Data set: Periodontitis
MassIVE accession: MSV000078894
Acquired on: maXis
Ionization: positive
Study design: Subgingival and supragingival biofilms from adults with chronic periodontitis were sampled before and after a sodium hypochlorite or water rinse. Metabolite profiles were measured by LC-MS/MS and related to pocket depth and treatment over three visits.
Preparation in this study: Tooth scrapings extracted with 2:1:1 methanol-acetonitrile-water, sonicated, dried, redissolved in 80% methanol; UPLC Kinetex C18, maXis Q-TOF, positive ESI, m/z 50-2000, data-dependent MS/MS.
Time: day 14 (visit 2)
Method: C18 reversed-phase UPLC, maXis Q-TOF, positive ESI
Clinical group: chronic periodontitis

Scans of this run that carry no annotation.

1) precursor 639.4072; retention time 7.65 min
243.113, 43
316.998, 53
332.854, 45
392.822, 81
410.836, 68
428.854, 111
431.267, 62
446.847, 66
466.869, 54
477.233, 58
502.102, 82
522.695, 65
532.801, 64
637.025, 48
639.403, 999

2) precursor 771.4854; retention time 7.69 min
170.092, 10
184.075, 10
243.122, 13
257.143, 12
331.172, 10
394.315, 13
419.223, 9
656.343, 14
660.703, 10
685.376, 34
771.485, 999

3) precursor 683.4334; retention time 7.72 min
183.098, 12
419.224, 7
558.281, 8
563.733, 11
569.129, 14
597.324, 16
614.747, 16
683.435, 999

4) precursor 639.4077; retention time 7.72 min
156.079, 16
215.091, 17
244.127, 16
271.145, 33
287.078, 22
519.811, 19
532.335, 22
535.510, 26
553.275, 25
553.307, 22
554.316, 24
596.792, 16
622.458, 36
639.406, 999

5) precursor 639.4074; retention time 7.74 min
156.079, 7
171.070, 16
183.102, 15
186.089, 12
199.094, 19
213.115, 8
214.110, 6
215.083, 6
227.121, 10
229.100, 10
243.127, 8
258.148, 7
271.147, 12
287.152, 7
332.875, 7
375.200, 8
391.184, 6
428.855, 12
446.864, 8
464.872, 12
490.302, 10
493.760, 12
513.270, 8
521.302, 12
553.292, 33
553.382, 7
554.276, 9
578.792, 6
584.729, 10
584.810, 10
585.258, 13
621.290, 9
636.437, 6
637.413, 7
639.407, 999

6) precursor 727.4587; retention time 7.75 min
391.184, 24
445.227, 20
479.251, 25
633.265, 20
641.341, 16
642.717, 20
657.675, 15
727.460, 999

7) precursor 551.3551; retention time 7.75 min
186.084, 38
224.786, 52
227.119, 40
415.166, 64
425.212, 47
435.817, 39
449.741, 52
452.736, 68
514.794, 34
548.291, 36
549.323, 40
551.357, 999

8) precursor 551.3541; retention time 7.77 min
142.062, 24
186.075, 27
199.095, 22
200.099, 26
271.155, 43
287.140, 37
428.991, 46
432.855, 37
437.302, 31
454.129, 31
456.823, 28
458.126, 35
464.794, 30
465.281, 26
479.259, 44
500.318, 30
522.783, 36
533.799, 31
551.355, 999

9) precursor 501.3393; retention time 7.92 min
230.934, 38
271.941, 40
329.278, 36
342.877, 28
355.253, 55
356.879, 29
400.006, 41
410.848, 34
413.826, 40
417.198, 43
420.815, 51
427.082, 42
433.205, 25
444.828, 45
447.037, 46
449.809, 42
452.837, 36
454.803, 43
457.981, 39
461.875, 38
469.535, 38
485.344, 24
495.388, 37
496.845, 36
498.323, 27
498.832, 59
499.166, 31
499.331, 57
501.338, 999

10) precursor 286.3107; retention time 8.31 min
112.993, 56
118.923, 55
131.001, 110
136.935, 166
154.941, 58
162.947, 117
194.102, 76
196.992, 86
198.969, 62
200.926, 59
206.879, 65
218.954, 55
222.909, 69
226.929, 111
230.932, 94
231.927, 79
233.912, 75
234.951, 109
242.910, 82
243.122, 75
244.936, 110
252.905, 71
260.923, 76
261.937, 62
262.934, 105
268.926, 65
269.919, 207
270.922, 71
271.922, 106
275.166, 115
277.168, 89
279.212, 79
284.337, 85
286.311, 999

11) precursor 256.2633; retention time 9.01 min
158.924, 64
176.946, 59
198.919, 51
198.943, 72
203.912, 56
212.919, 65
213.991, 78
214.917, 55
216.936, 110
221.926, 81
230.933, 80
234.945, 197
236.924, 61
248.947, 55
252.952, 70
256.264, 999

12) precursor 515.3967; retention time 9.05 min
112.029, 188
131.002, 24
223.052, 90
231.144, 124
295.196, 42
313.207, 44
331.218, 31
350.260, 999
350.762, 345
351.262, 92
351.761, 24
352.255, 34
387.242, 51
405.251, 20
515.398, 158

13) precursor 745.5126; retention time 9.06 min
131.002, 33
177.004, 30
184.075, 93
214.114, 30
295.197, 525
296.197, 64
313.206, 867
314.205, 159
317.202, 32
331.219, 882
332.221, 102
339.212, 33
349.226, 74
353.267, 31
357.232, 45
369.232, 230
370.237, 96
371.224, 34
387.244, 129
388.242, 60
397.231, 34
415.238, 999
416.240, 235
417.248, 40
418.873, 32
419.227, 35
433.248, 150
434.252, 34
535.875, 37
577.409, 31
608.464, 32
625.469, 37
699.509, 264
700.511, 93
701.513, 42
745.514, 168

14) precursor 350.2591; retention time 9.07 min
95.086, 25
98.979, 19
103.024, 50
112.029, 877
113.030, 34
114.023, 28
121.033, 73
123.119, 24
131.003, 401
149.014, 174
223.051, 350
224.052, 52
225.053, 24
231.146, 130
295.197, 240
296.201, 29
313.207, 284
314.208, 47
331.215, 255
332.221, 54
350.260, 999

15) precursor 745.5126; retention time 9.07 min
60.893, 73
177.006, 87
184.074, 246
185.075, 111
219.961, 94
228.252, 82
232.924, 75
295.195, 362
296.193, 133
313.206, 994
314.210, 234
315.216, 75
331.214, 608
331.270, 113
332.215, 195
335.200, 75
339.216, 97
349.234, 102
369.233, 190
387.242, 200
388.255, 98
415.235, 999
415.303, 74
416.238, 342
417.244, 196
433.246, 137
434.249, 78
488.349, 74
576.930, 97
584.396, 79
601.849, 88
699.507, 295
700.511, 177
701.505, 79
742.563, 123
745.513, 259

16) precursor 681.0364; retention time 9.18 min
231.145, 116
350.261, 623
350.762, 305
351.262, 76
353.270, 999
354.272, 206
387.243, 43
515.400, 491
515.901, 369
516.402, 128
516.903, 30

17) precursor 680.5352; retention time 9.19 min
231.145, 137
350.261, 609
350.762, 387
351.262, 89
352.256, 25
353.269, 999
354.271, 219
387.243, 39
515.400, 478
515.900, 392
516.401, 146
516.900, 33

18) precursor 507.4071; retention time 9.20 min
123.118, 33
133.037, 35
134.036, 30
137.134, 46
159.053, 126
173.045, 38
207.071, 106
208.081, 47
209.062, 28
223.155, 68
224.153, 35
239.244, 60
279.222, 38
313.273, 80
314.276, 35
331.295, 41
333.251, 28
342.271, 999
342.770, 347
343.272, 235
343.776, 89
344.269, 41
371.264, 326
372.267, 203
373.265, 138
374.277, 57
375.257, 42
389.281, 31
391.257, 56
439.219, 45
446.322, 35
448.215, 49
505.358, 32
507.406, 180

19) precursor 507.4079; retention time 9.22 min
95.088, 67
104.045, 60
159.051, 105
171.049, 42
177.070, 71
207.076, 124
208.081, 60
223.155, 58
239.233, 76
279.216, 88
297.230, 47
313.205, 44
313.277, 52
333.252, 66
335.253, 51
342.269, 999
342.771, 474
343.269, 282
343.769, 47
356.247, 71
371.264, 359
372.273, 128
373.257, 68
374.262, 146
389.272, 88
390.282, 50
415.230, 87
427.296, 62
433.245, 45
438.200, 52
447.295, 55
456.709, 61
505.294, 82
507.412, 197

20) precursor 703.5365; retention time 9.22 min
184.076, 200
191.032, 84
313.277, 234
340.322, 163
341.320, 81
343.204, 136
369.230, 124
370.875, 82
372.292, 100
373.213, 104
373.256, 93
374.186, 105
378.334, 93
391.263, 112
394.254, 86
516.875, 157
534.366, 135
535.372, 135
536.402, 158
536.912, 130
537.394, 262
537.894, 135
538.396, 435
538.904, 462
539.405, 513
540.397, 127
543.227, 84
564.531, 255
564.701, 86
565.536, 120
566.552, 999
567.555, 367
667.230, 90
685.510, 278
686.523, 155
687.518, 99

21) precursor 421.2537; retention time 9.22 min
214.944, 88
262.949, 75
299.180, 46
301.209, 50
335.214, 160
336.207, 53
353.267, 999
354.268, 216
355.272, 88
373.226, 70
375.252, 93
381.224, 72
399.295, 77
419.247, 99

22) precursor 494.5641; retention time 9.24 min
211.132, 80
213.000, 122
231.103, 79
242.286, 57
248.917, 79
270.316, 78
286.135, 85
288.930, 57
302.046, 105
313.206, 93
329.877, 83
369.235, 78
395.206, 85
401.174, 69
435.246, 86
438.201, 54
443.152, 89
451.708, 80
458.999, 80
469.234, 80
476.004, 79
494.564, 999

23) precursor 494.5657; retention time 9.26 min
112.026, 61
213.000, 57
231.139, 59
242.278, 78
264.923, 60
271.307, 37
277.920, 53
299.146, 61
311.194, 59
313.201, 84
331.226, 40
332.224, 57
350.252, 82
350.754, 85
353.266, 42
360.858, 40
369.230, 43
370.239, 40
389.025, 55
398.492, 72
428.834, 60
433.235, 54
435.715, 63
438.850, 54
451.221, 117
469.239, 60
480.984, 67
488.861, 49
494.568, 999

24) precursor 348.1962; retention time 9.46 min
163.124, 46
175.028, 88
203.146, 100
219.176, 287
220.180, 103
259.169, 61
284.243, 65
290.902, 61
300.925, 35
302.882, 53
314.051, 40
317.141, 118
318.138, 39
324.255, 44
335.152, 277
336.151, 47
337.167, 64
338.891, 47
348.195, 999

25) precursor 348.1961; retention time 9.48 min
119.086, 26
175.029, 21
193.040, 25
203.145, 68
204.142, 19
210.180, 30
219.175, 554
220.178, 79
221.180, 27
247.107, 28
259.169, 42
279.092, 25
290.903, 25
296.888, 27
317.144, 179
318.148, 25
320.896, 41
323.036, 28
335.152, 252
336.155, 130
336.737, 22
337.159, 23
339.139, 21
348.196, 999

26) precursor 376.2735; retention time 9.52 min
112.031, 77
131.002, 62
155.010, 67
223.047, 54
244.143, 77
265.254, 56
283.732, 78
319.898, 81
321.212, 148
322.214, 85
329.878, 93
337.101, 79
339.219, 158
340.225, 136
341.260, 121
343.219, 55
354.192, 87
357.228, 83
376.275, 999

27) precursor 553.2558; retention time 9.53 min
239.994, 24
330.267, 34
339.218, 31
376.274, 54
376.778, 35
377.284, 24
378.779, 30
396.793, 30
419.184, 38
420.180, 25
474.803, 33
501.083, 31
514.306, 35
550.420, 32
550.631, 37
551.351, 35
551.414, 40
553.255, 999

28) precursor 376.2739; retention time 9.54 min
93.067, 76
112.029, 179
131.005, 185
155.004, 76
212.136, 104
223.049, 148
238.152, 114
295.192, 67
305.120, 106
309.030, 104
321.210, 88
330.730, 104
332.256, 76
339.220, 313
340.229, 79
341.238, 81
351.718, 107
357.232, 144
357.270, 86
357.763, 146
358.840, 100
376.275, 999

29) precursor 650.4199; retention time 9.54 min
122.094, 89
123.095, 57
226.955, 49
259.172, 51
292.157, 68
293.147, 73
309.103, 71
337.144, 79
339.214, 51
355.215, 57
367.273, 50
382.184, 70
479.712, 70
553.257, 110
554.256, 80
565.746, 67
606.162, 65
647.423, 65
647.531, 150
650.421, 999

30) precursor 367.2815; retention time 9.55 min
109.096, 61
131.003, 112
238.148, 76
244.146, 82
253.146, 75
257.891, 62
264.261, 50
295.190, 100
309.212, 45
321.211, 100
327.223, 109
337.200, 48
338.211, 70
339.199, 55
364.266, 69
364.771, 55
367.283, 999

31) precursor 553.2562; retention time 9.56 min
119.087, 12
188.992, 12
218.095, 12
220.938, 14
222.926, 12
223.960, 13
257.073, 9
285.113, 15
286.116, 10
295.201, 10
313.211, 16
319.058, 11
321.226, 13
330.379, 11
337.039, 10
371.234, 12
375.158, 11
381.759, 11
403.185, 10
416.302, 10
419.182, 71
420.185, 49
421.189, 12
455.982, 11
461.233, 12
480.237, 12
481.817, 12
482.005, 13
494.818, 8
503.261, 12
506.819, 14
550.626, 18
551.360, 22
551.428, 13
551.633, 9
553.256, 999

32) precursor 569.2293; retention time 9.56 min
340.243, 74
374.039, 85
445.809, 85
451.160, 58
463.011, 72
518.327, 76
525.213, 102
526.191, 58
567.159, 48
569.232, 999

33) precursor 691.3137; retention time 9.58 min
184.076, 95
326.304, 59
550.521, 71
552.537, 125
650.075, 41
663.279, 63
670.425, 65
689.540, 72
691.311, 999

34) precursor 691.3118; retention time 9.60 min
184.074, 208
266.283, 54
293.161, 73
308.291, 77
309.300, 48
313.272, 63
326.307, 121
348.188, 78
379.262, 70
526.310, 55
550.526, 45
552.532, 315
553.531, 169
649.772, 56
689.457, 51
691.311, 999

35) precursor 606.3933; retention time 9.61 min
353.279, 78
559.755, 66
560.372, 65
589.500, 65
603.905, 64
604.415, 53
606.395, 999

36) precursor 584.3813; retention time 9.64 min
439.410, 43
466.803, 51
553.763, 54
581.384, 70
582.401, 51
584.379, 999

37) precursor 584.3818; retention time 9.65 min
158.963, 48
265.062, 34
339.112, 35
353.258, 28
355.034, 39
398.195, 37
402.854, 31
427.847, 34
467.164, 35
499.186, 37
517.287, 34
565.482, 34
579.485, 38
582.400, 36
584.384, 999

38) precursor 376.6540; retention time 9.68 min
147.118, 339
148.122, 54
161.131, 66
189.167, 107
216.910, 88
223.053, 52
295.201, 56
298.896, 80
338.124, 65
347.136, 145
347.652, 93
356.144, 162
356.265, 80
356.900, 67
357.134, 60
357.265, 213
357.767, 143
358.270, 93
362.968, 63
363.136, 82
365.145, 999
366.270, 81
368.149, 148
368.651, 60
374.152, 239
375.086, 54
376.654, 484

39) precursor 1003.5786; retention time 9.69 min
367.281, 116
368.286, 21
659.288, 999
659.788, 41
660.291, 345
661.291, 77
677.296, 24
828.428, 29
1003.576, 60

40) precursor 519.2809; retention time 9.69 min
132.093, 487
147.120, 244
235.129, 384
238.153, 256
345.239, 487
350.280, 652
350.780, 292
351.771, 353
357.273, 396
364.270, 414
364.775, 591
373.258, 292
395.758, 378
430.327, 378
438.380, 457
452.830, 238
466.494, 384
479.168, 432
483.352, 378
487.283, 299
496.277, 536
496.769, 274
503.753, 347
511.296, 999
511.796, 475
512.271, 353
512.306, 384
517.374, 360
